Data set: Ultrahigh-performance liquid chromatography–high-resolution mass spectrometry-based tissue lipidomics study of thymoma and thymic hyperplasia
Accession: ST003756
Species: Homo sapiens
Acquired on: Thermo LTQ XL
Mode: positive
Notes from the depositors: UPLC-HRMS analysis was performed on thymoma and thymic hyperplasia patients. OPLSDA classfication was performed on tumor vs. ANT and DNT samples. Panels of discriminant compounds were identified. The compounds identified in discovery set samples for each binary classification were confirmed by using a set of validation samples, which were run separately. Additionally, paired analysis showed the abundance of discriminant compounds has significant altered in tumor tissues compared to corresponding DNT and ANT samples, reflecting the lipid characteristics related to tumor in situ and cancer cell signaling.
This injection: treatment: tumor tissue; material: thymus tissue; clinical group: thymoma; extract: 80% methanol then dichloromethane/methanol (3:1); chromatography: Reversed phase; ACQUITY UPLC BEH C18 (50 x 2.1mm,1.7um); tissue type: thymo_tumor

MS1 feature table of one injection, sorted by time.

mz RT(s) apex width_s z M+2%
772.574 610 1.5e4 16 1 -
198.682 610 1.3e4 28 - -
812.499 610 1.2e4 17 1 -
813.726 610 1.1e4 9 - -
812.429 610 8.7e3 10 3 -
813.519 610 8.6e3 11 - -
713.233 611 3.9e4 17 1 -
812.406 611 8.6e3 13 3 -
812.333 611 7.9e3 8 2 -
793.567 612 1.9e4 26 - -
203.156 612 1.9e4 17 2 -
848.649 612 1.6e4 14 - -
877.546 612 1.5e4 27 - -
928.581 612 1.1e4 18 1 -
914.659 612 1.1e4 14 1 -
812.390 612 8.3e3 13 3 -
196.795 613 1.8e4 19 - -
835.597 613 1.7e4 14 - -
203.407 613 9.4e3 17 - -
812.581 614 9.1e4 13 1 11
812.659 614 6.1e4 16 - -
684.178 614 2.0e4 13 - -
684.234 614 1.6e4 17 - -
540.533 614 1.6e4 17 - -
685.176 614 1.5e4 12 - -
813.559 614 1.2e4 18 1 -
198.686 614 1.2e4 13 - -
686.173 614 1.1e4 15 - -
744.526 614 1.0e4 13 - -
814.664 614 9.6e3 9 - -
686.235 614 7.7e3 11 - -
813.645 615 5.3e4 12 - -
812.507 615 1.9e4 15 - -
812.735 615 1.9e4 8 1 -
791.585 615 1.1e4 9 - -
812.592 616 8.3e4 18 - -
771.607 616 2.3e4 19 1 -
812.542 616 2.2e4 7 1 -
785.652 616 1.2e4 14 1 -
778.573 617 5.1e4 26 1 12
603.497 617 9.3e3 10 - -
813.704 617 8.5e3 6 - -
782.568 618 9.4e3 26 1 -
770.604 619 4.7e4 23 - -
790.536 619 1.4e4 8 - -
273.493 619 1.2e4 22 - -
790.590 619 1.1e4 19 - -
799.658 619 8.1e3 12 - -
603.509 619 8.0e3 16 - -
797.651 620 6.5e4 16 - -
812.554 620 3.1e4 17 1 -
812.545 620 2.5e4 9 1 -
605.518 620 8.2e3 27 - -
816.571 623 5.8e4 51 1 -
814.558 623 1.1e4 15 - -
824.613 624 4.8e4 14 1 12
798.654 624 2.8e4 16 - -
720.612 624 1.8e4 8 - -
196.797 624 1.4e4 25 - -
686.570 624 1.4e4 16 1 -
714.601 624 1.2e4 14 - -
835.614 624 1.1e4 34 - -
866.650 624 8.6e3 24 - -
721.572 624 8.1e3 19 - -
720.559 625 2.0e4 17 1 -
720.545 625 8.9e3 12 - -
812.537 627 8.6e3 23 - -
746.700 628 1.6e4 12 1 -
746.501 628 1.3e4 14 1 -
747.588 628 3.1e4 15 - -
746.668 628 2.2e4 20 1 -
746.542 628 2.1e4 17 1 -
746.516 628 1.2e4 12 1 -
742.571 628 7.9e3 15 1 -
771.635 629 2.4e4 16 - -
186.654 629 1.3e4 21 - -
750.614 629 1.2e4 19 - -
865.647 630 2.9e4 17 - -
829.675 630 1.6e4 23 - -
862.570 630 1.4e4 14 1 -
196.800 630 1.4e4 5 - -
769.588 630 1.2e4 16 - -
720.553 632 9.1e3 5 - -
746.464 633 9.2e3 15 - -
747.681 633 8.2e3 14 - -
768.585 634 2.6e4 17 - -
746.582 635 6.1e4 6 - -
746.635 635 5.8e4 17 1 11
796.657 635 2.1e4 16 - -
747.570 635 1.9e4 7 - -
746.545 635 1.5e4 13 - -
747.656 635 9.1e3 16 - -
136.061 636 8.4e3 10 - -
746.681 637 1.3e4 4 - -
797.586 637 1.1e4 11 - -
842.587 637 9.3e3 33 1 -
754.572 638 6.6e4 15 1 -
747.577 638 2.4e4 3 1 -
797.670 638 1.1e4 8 1 -
198.683 638 8.1e3 22 - -
746.648 639 1.3e4 14 - -
480.307 639 8.7e3 19 - -
528.513 639 7.8e3 11 - -
799.628 641 4.6e4 15 - -
502.291 641 1.5e4 14 1 -
796.685 641 9.3e3 16 1 -
818.599 641 8.6e3 19 - -
796.553 641 8.2e3 16 - -
796.597 642 3.3e4 18 - -
746.638 642 2.7e4 6 - -
796.646 642 2.7e4 9 1 -
780.588 642 2.2e4 16 1 -
796.662 642 2.1e4 11 1 -
796.570 642 1.3e4 11 - -
735.572 642 1.2e4 19 1 -
661.558 645 4.0e4 16 - -
579.580 645 9.2e3 16 - -
820.581 645 8.8e3 15 - -
117.138 647 3.1e4 27 - -
612.554 647 2.1e4 18 - -
584.522 648 1.3e4 17 - -
502.496 650 1.5e4 22 - -
196.800 650 8.8e3 3 - -
524.538 652 1.3e4 14 1 -
151.096 652 7.8e3 23 - -
196.795 653 8.9e3 20 - -
770.612 653 7.8e3 14 1 -
890.659 654 1.1e4 19 - -
796.585 655 2.9e4 16 1 -
796.644 655 9.3e3 4 - -
800.614 657 1.0e5 17 1 11
778.573 659 1.0e5 16 1 7
864.645 659 5.9e4 18 - -
838.605 659 1.5e4 14 1 -
714.601 659 1.4e4 27 1 -
838.593 659 1.2e4 15 1 -
550.553 662 1.8e4 13 1 10
430.407 663 1.2e4 69 - -
528.511 664 8.8e3 56 - -
758.566 664 8.0e3 28 - -
799.638 665 2.4e4 22 - -
110.059 665 1.5e4 43 - -
622.610 665 9.2e3 13 - -
623.617 665 7.8e3 19 - -
732.551 666 1.5e4 17 1 -
429.404 670 7.0e4 56 - -
782.566 671 9.1e3 20 1 -
330.336 672 2.4e4 63 - -
196.797 672 7.8e3 22 - -
516.423 674 9.9e3 42 - -
130.158 675 2.1e4 34 - -
615.493 675 1.6e4 13 1 -
141.113 675 1.1e4 29 - -
221.060 675 9.5e3 64 - -
138.054 675 9.3e3 52 - -
274.274 676 3.1e4 58 - -
436.341 677 6.0e4 51 - -
113.107 677 3.6e4 68 - -
115.122 678 3.0e4 54 - -
640.576 678 2.2e4 16 1 -
145.169 679 7.2e4 47 - -
111.091 679 2.7e4 53 - -
125.107 679 2.3e4 49 - -
100.111 679 1.8e4 54 - -
117.138 680 3.8e4 43 - -
874.665 680 2.7e4 15 - -
104.106 680 2.0e4 34 - -
437.344 680 1.1e4 46 - -
177.033 681 1.0e5 108 - -
324.216 681 2.2e4 29 1 -
530.345 681 1.6e4 49 1 -
103.122 682 2.7e4 41 - -
116.106 682 9.9e3 26 - -
704.556 683 1.4e4 20 1 -
250.956 684 3.1e4 52 - -
875.668 684 1.3e4 20 - -
126.054 684 9.1e3 64 - -
688.606 686 8.2e3 19 - -
504.512 687 5.6e4 15 1 -
240.268 688 1.7e4 18 - -
641.508 688 1.1e4 15 1 -
754.574 690 4.2e4 13 1 9
567.580 690 3.9e4 18 1 -
780.588 691 1.4e4 15 - -
521.538 691 1.0e4 20 1 -
593.596 693 9.4e3 21 - -
788.665 695 1.1e4 9 - -
762.558 696 1.2e4 19 - -
763.570 697 1.2e4 11 - -
762.536 697 1.1e4 16 1 -
762.673 697 1.1e4 9 1 -
762.526 697 8.2e3 14 1 -
762.580 698 3.5e4 17 - -
763.630 698 1.4e4 18 - -
132.101 699 1.0e5 29 - -
118.086 699 1.0e5 37 - -
611.607 700 3.0e4 12 1 -
826.627 700 1.1e4 15 - -
530.527 700 1.1e4 23 - -
198.676 700 8.5e3 8 - -
762.632 702 2.9e4 20 1 -
762.656 702 1.3e4 16 1 -
762.542 702 1.2e4 16 - -
789.577 703 2.0e4 15 - -
762.568 704 2.6e4 19 1 -
788.534 704 1.7e4 17 - -
784.582 704 1.2e4 14 - -
789.708 704 8.0e3 28 - -
788.585 705 5.4e4 15 - -
789.680 705 1.5e4 12 - -
196.796 705 1.5e4 7 - -
822.596 705 1.3e4 14 1 -
811.731 705 1.1e4 11 - -
762.664 705 1.0e4 15 1 -
273.493 705 1.0e4 21 - -
198.677 705 9.0e3 9 - -
794.698 705 8.1e3 17 - -
823.635 706 1.6e4 21 - -
812.628 706 1.4e4 19 - -
788.502 706 1.2e4 12 1 -
817.637 707 1.8e4 23 1 -
788.426 707 7.9e3 22 3 -
788.568 708 3.2e4 24 1 -
811.736 708 1.1e4 21 1 -
759.613 708 8.8e3 9 1 -
815.671 708 8.8e3 23 - -
794.708 708 8.5e3 22 - -
788.361 708 8.5e3 14 2 -
822.632 709 3.4e4 20 - -
196.799 709 1.6e4 5 - -
759.669 709 8.0e3 16 1 -
833.646 709 2.0e4 21 1 -
762.644 709 1.8e4 22 - -
197.156 709 1.7e4 26 - -
283.741 709 1.4e4 25 - -
198.679 709 1.1e4 5 - -
202.919 709 8.4e3 21 - -
792.624 710 2.0e4 25 - -
788.492 711 1.1e4 16 - -
788.483 711 1.0e4 18 - -
840.630 711 7.9e3 14 - -
197.407 711 7.9e3 27 - -
788.544 712 2.6e4 12 1 -
788.514 712 2.0e4 13 1 -
788.718 712 1.8e4 19 1 -
788.739 712 1.6e4 13 1 -
789.699 712 1.3e4 15 - -
788.764 712 1.2e4 15 1 -
788.460 712 1.0e4 23 1 -
814.690 712 9.6e3 26 - -
811.557 712 8.7e3 12 - -
789.717 712 8.5e3 13 - -
810.595 713 3.5e4 30 1 24
788.723 713 1.7e4 11 1 -
812.645 713 1.6e4 14 - -
788.448 713 8.1e3 9 3 -
788.668 714 2.5e4 25 - -
788.527 714 1.8e4 10 1 -
788.772 714 8.3e3 27 1 -
811.578 714 7.7e3 25 - -
838.628 715 7.7e4 17 1 -
814.671 715 6.7e4 19 - -
788.703 715 1.8e4 12 - -
196.794 715 1.7e4 18 - -
811.594 715 1.4e4 11 - -
771.571 715 1.0e4 20 1 -
198.683 715 1.0e4 19 - -
794.719 715 7.9e3 12 - -
881.628 716 1.7e4 26 1 -
904.581 716 1.3e4 28 1 18
788.731 717 1.5e4 13 - -
811.738 718 8.3e3 10 - -
788.586 719 4.9e4 12 - -
799.637 719 2.8e4 25 1 -
789.665 719 2.1e4 18 - -
811.715 719 2.0e4 20 - -
811.615 719 1.6e4 6 - -
789.569 719 1.1e4 7 - -
770.568 720 2.6e4 18 - -
592.564 720 2.6e4 16 1 8
618.579 720 1.0e4 17 1 -
785.681 720 8.2e3 15 1 -
636.554 721 1.0e5 16 1 6
734.603 721 1.7e4 19 1 17
637.621 721 9.8e3 17 - -
132.101 722 9.7e4 5 - -
567.580 722 8.2e3 19 1 -
664.585 723 7.7e4 15 1 7
798.634 723 7.5e4 20 - -
789.651 724 1.5e4 8 - -
811.702 724 1.5e4 8 - -
177.033 725 9.2e4 35 - -
891.661 725 1.1e4 18 - -
598.574 725 8.7e3 62 1 -
196.795 728 9.2e3 15 - -
838.683 729 8.7e3 30 - -
690.601 730 4.3e4 15 1 -
662.570 730 4.2e4 17 1 -
890.658 730 1.8e4 18 - -
760.619 730 9.3e3 29 1 -
644.595 732 3.1e4 13 1 11
778.572 732 1.7e4 19 1 12
689.652 732 1.2e4 17 - -
132.101 733 1.0e5 4 - -
177.033 736 9.7e4 24 - -
824.650 736 6.5e4 20 1 11
145.169 737 7.5e4 23 - -
104.070 737 2.4e4 144 - -
837.680 737 1.8e4 34 - -
850.664 737 1.3e4 25 1 21
110.059 739 1.5e4 140 - -
754.572 742 1.5e4 21 1 13
250.955 743 3.6e4 130 - -
113.107 744 4.1e4 133 - -
195.122 744 1.5e4 131 - -
116.143 745 4.3e4 32 - -
611.617 746 1.9e4 13 - -
100.111 747 2.1e4 127 - -
126.054 747 9.2e3 67 - -
174.160 748 8.7e4 32 - -
566.559 751 1.1e4 19 1 -
177.033 752 1.0e5 4 - -
720.551 754 1.1e4 20 1 10
680.579 754 9.1e3 21 - -
121.122 755 1.0e5 7 - -
822.597 755 2.6e4 18 1 -
460.267 755 9.6e3 127 - -
132.101 757 1.0e5 10 - -
874.664 757 1.7e4 23 - -
610.621 758 8.1e3 18 - -
875.667 760 1.1e4 19 1 -
746.541 761 1.1e4 15 1 -
746.602 761 8.7e3 15 - -
791.623 764 9.9e3 18 - -
768.548 766 1.4e4 19 1 -
746.593 766 9.6e3 22 1 -
663.648 766 9.2e3 22 1 -
686.569 767 8.1e3 14 1 -
714.600 768 1.1e4 17 1 -
756.632 769 3.8e4 15 1 11
796.582 769 1.3e4 18 - -
690.600 770 3.8e4 16 1 10
663.573 770 1.2e4 15 - -
174.160 771 8.8e4 28 - -
848.649 771 1.2e4 34 - -
662.569 773 2.7e4 18 - -
521.538 774 3.1e4 17 1 -
826.655 775 1.1e4 23 1 -
528.511 775 9.6e3 75 - -
240.268 776 5.1e4 19 - -
505.515 778 4.0e4 21 - -
808.664 779 5.8e4 18 1 9
125.107 779 2.5e4 129 - -
812.613 779 1.1e4 21 - -
141.113 780 1.5e4 98 - -
174.160 782 9.2e4 9 - -
900.681 782 4.4e4 16 1 12
186.043 782 1.1e4 108 - -
716.615 784 1.1e4 20 1 -
688.584 784 8.6e3 19 1 -
167.012 784 8.6e3 111 - -
680.579 786 1.2e4 17 1 -
849.652 786 7.9e3 30 - -
177.033 787 1.0e5 83 1 -
117.138 787 4.6e4 129 1 -
866.660 787 3.5e4 24 1 -
174.160 788 9.4e4 5 1 -
266.284 788 1.6e4 25 1 -
761.649 788 1.2e4 17 1 14
143.154 788 1.0e4 59 - -
116.106 788 1.0e4 133 - -
607.612 790 9.2e4 28 1 -
145.169 790 8.4e4 111 1 -
530.527 790 4.8e4 26 1 5
111.091 790 3.2e4 127 - -
103.122 790 3.0e4 127 - -
844.602 790 2.5e4 60 - -
104.106 790 2.3e4 124 - -
798.597 790 1.1e4 28 1 14
547.553 790 1.0e4 23 1 -
782.647 790 8.5e3 16 - -
114.091 790 7.7e3 65 - -
115.122 791 3.2e4 126 - -
174.160 795 9.4e4 7 - -
813.681 795 5.1e4 21 1 -
130.158 795 2.4e4 122 - -
780.587 797 5.3e4 17 1 -
502.496 797 2.4e4 62 - -
674.605 797 8.5e3 27 1 -
845.605 798 1.3e4 37 - -
139.122 798 9.1e3 88 - -
831.691 800 3.1e4 21 1 11
732.611 800 1.1e4 12 - -
759.192 803 8.3e3 23 - -
759.254 806 1.1e4 11 1 35
760.197 806 9.0e3 14 1 -
773.650 808 5.9e4 23 1 10
168.122 808 1.1e4 44 - -
802.628 812 2.0e4 28 1 12
825.680 812 9.8e3 23 - -
